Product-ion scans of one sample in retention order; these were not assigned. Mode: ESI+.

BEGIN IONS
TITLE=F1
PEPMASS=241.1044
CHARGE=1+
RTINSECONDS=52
53.0374 4
69.9831 5
70.0655 7
72.0811 7
82.0653 6
84.0808 10
98.0601 7
136.0748 6
142.1043 6
142.8897 6
195.1148 6
205.0969 11
223.1081 9
223.1432 9
241.1020 100
END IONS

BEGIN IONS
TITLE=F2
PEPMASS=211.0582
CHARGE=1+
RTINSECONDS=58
70.0656 8
84.0807 6
86.0601 6
87.0439 10
110.0603 6
111.0916 7
122.8666 8
124.0757 11
129.9109 7
150.0549 7
164.1070 9
165.0542 7
181.2328 6
194.0439 7
211.0572 100
END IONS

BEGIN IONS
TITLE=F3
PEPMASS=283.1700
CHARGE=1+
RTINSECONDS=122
55.0549 5
84.0809 7
91.9290 5
110.0717 8
220.0793 10
221.1297 7
256.1089 6
283.1687 100
END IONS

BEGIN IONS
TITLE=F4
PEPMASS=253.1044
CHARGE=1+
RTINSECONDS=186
69.0702 5
81.0699 4
84.0806 3
93.0697 7
95.0854 5
105.0697 4
110.0714 9
119.0856 5
121.1012 5
131.0853 4
143.0858 8
155.0854 5
155.8729 4
157.1009 4
183.1168 6
227.1413 5
235.0594 8
253.1043 100
END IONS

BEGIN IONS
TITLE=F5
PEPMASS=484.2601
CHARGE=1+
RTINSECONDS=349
51.9366 5
69.0704 4
82.0676 5
115.0646 5
117.0543 7
155.0105 8
272.8788 5
484.2604 100
END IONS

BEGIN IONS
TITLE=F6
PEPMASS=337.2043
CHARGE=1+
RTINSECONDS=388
62.0212 5
79.0544 8
81.0701 8
83.0860 7
95.0855 10
119.0856 7
121.1015 10
149.1323 8
165.0459 7
191.9846 6
196.8349 8
209.1317 11
215.0881 8
221.9387 7
319.1931 13
337.2049 100
END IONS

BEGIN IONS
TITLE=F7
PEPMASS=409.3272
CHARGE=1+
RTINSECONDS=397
81.0699 58
95.0854 100
107.0858 32
109.1011 61
119.0856 38
121.1012 46
123.1168 44
147.1169 37
149.1329 63
159.1160 33
161.1328 54
163.1477 36
173.1327 49
175.1480 40
177.1636 40
189.1632 46
201.1641 52
215.1786 41
255.2125 31
321.2398 60
END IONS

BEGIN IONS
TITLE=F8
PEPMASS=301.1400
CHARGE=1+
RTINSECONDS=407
133.1004 26
242.1432 27
273.1589 100
END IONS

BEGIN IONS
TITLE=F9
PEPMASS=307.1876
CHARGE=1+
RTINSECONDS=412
91.0540 6
145.1008 7
147.1179 6
227.0652 6
234.7703 7
275.2005 11
307.1876 100
END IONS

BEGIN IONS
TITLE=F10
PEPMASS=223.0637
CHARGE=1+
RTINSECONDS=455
50.0805 13
81.0700 19
129.0074 15
175.1484 18
223.0636 100
END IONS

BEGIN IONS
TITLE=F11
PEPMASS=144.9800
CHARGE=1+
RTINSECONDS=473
62.9295 20
103.9556 14
121.9662 100
144.9821 4
END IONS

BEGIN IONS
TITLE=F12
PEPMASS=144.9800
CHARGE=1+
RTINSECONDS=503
62.9295 20
103.9556 15
121.9662 100
144.9821 4
END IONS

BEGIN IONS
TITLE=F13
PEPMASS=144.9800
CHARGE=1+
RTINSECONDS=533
62.9295 20
80.9395 1
103.9556 16
121.9662 100
144.9822 4
END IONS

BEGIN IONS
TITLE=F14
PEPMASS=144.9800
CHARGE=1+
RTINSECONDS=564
62.9295 18
103.9555 14
121.9661 100
144.9820 4
END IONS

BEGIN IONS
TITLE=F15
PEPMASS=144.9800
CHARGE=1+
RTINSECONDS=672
62.9294 18
103.9556 16
107.5169 2
110.5476 2
113.7287 2
121.9661 100
END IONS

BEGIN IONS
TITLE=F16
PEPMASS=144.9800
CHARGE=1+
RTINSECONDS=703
62.9294 20
103.9556 13
121.9661 100
144.9824 3
END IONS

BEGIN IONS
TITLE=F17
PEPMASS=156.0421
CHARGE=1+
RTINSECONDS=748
65.8974 5
72.9374 39
74.0967 13
90.9478 23
97.9916 6
102.9478 7
113.9638 47
114.9476 6
114.9658 10
115.9643 10
131.9742 31
142.9667 21
156.0421 100
END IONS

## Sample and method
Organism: Mus musculus
Mass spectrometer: Q Exactive
Preparation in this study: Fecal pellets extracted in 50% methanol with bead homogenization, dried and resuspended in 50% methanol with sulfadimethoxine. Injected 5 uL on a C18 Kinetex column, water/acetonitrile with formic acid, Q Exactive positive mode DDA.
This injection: setting: chronic disruption of rhythms; strain: C57BL/6N; method: C18 reverse phase, positive mode, Q Exactive; time: day 48; treatment: vehicle (borate-buffered saline); latitude and longitude as deposited: 40.10 N, 107.25 W; material: feces; social defeat: SHC
Dataset: ONR Primary - Stool
Repository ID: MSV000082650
